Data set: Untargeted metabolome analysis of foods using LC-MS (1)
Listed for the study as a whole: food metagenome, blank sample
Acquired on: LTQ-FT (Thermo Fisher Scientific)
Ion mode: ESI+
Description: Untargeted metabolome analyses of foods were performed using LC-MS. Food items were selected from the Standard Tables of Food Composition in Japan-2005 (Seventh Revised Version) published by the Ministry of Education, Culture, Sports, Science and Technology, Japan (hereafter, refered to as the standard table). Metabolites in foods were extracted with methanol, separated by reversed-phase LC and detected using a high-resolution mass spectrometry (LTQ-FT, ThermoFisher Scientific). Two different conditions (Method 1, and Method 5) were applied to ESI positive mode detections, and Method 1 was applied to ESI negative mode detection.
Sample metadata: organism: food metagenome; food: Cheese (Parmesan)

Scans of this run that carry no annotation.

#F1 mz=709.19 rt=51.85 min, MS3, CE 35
673.650;100,
695.055;82,
652.578;65,
587.077;47,
659.664;45,
635.533;31,
624.164;30,
394.069;18,
636.155;17,
609.896;13

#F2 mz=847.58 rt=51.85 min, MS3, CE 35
819.727;100,
776.663;21,
748.499;8,
830.766;8,
775.626;5,
760.622;5,
820.851;5,
802.509;4,
829.678;4,
759.542;3

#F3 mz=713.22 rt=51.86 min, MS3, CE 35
666.434;100

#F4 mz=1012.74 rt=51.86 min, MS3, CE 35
998.645;100,
948.656;37,
976.486;36,
956.241;34,
802.566;33,
582.199;32,
719.886;27,
931.191;27,
747.450;26,
410.417;24

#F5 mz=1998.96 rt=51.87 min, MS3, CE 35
1997.409;100,
1957.214;95,
1982.846;82,
1905.803;64,
1980.108;62,
1878.856;59,
1971.855;51,
1965.929;51,
1937.824;48,
1875.897;38

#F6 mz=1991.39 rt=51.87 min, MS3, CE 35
1988.280;100,
1978.440;85,
1982.597;50,
1964.694;46,
1976.067;40,
1947.951;39,
1959.384;36,
1958.347;33,
1945.242;29,
1971.930;29

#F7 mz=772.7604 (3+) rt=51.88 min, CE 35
1980.975;100,
1983.551;57,
723.185;33,
1992.121;26,
630.475;22,
1997.131;21,
1259.566;18,
1057.684;14,
1962.140;14,
1994.356;9

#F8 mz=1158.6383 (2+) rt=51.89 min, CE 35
1259.736;100,
1057.575;76,
1910.154;58,
1927.582;42,
1988.887;38,
1958.892;38,
1994.227;36,
1959.536;26,
1986.262;24,
1991.748;21

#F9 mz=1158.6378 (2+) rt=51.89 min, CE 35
1259.623;100,
1057.591;85,
1260.773;31,
1994.753;23,
1058.554;21,
1931.747;18,
1928.060;17,
1084.181;15,
1241.758;14,
1841.865;12

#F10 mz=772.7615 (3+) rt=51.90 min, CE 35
1998.865;100,
1965.993;31,
1954.642;24,
1991.330;20,
1927.246;19,
1995.419;16,
1971.774;14,
1999.868;14,
1923.213;12,
1997.808;12

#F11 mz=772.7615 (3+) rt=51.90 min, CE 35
723.151;100,
630.487;77,
1057.587;35,
1259.701;31,
1984.531;28,
908.515;26,
1903.656;23,
1084.048;18,
1976.074;15,
1260.637;12

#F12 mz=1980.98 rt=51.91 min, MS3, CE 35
1967.786;100,
1959.812;62,
1939.845;44,
1933.351;34,
1931.651;28,
1974.281;26,
1966.221;23,
1971.552;18,
1966.838;18,
1817.007;15
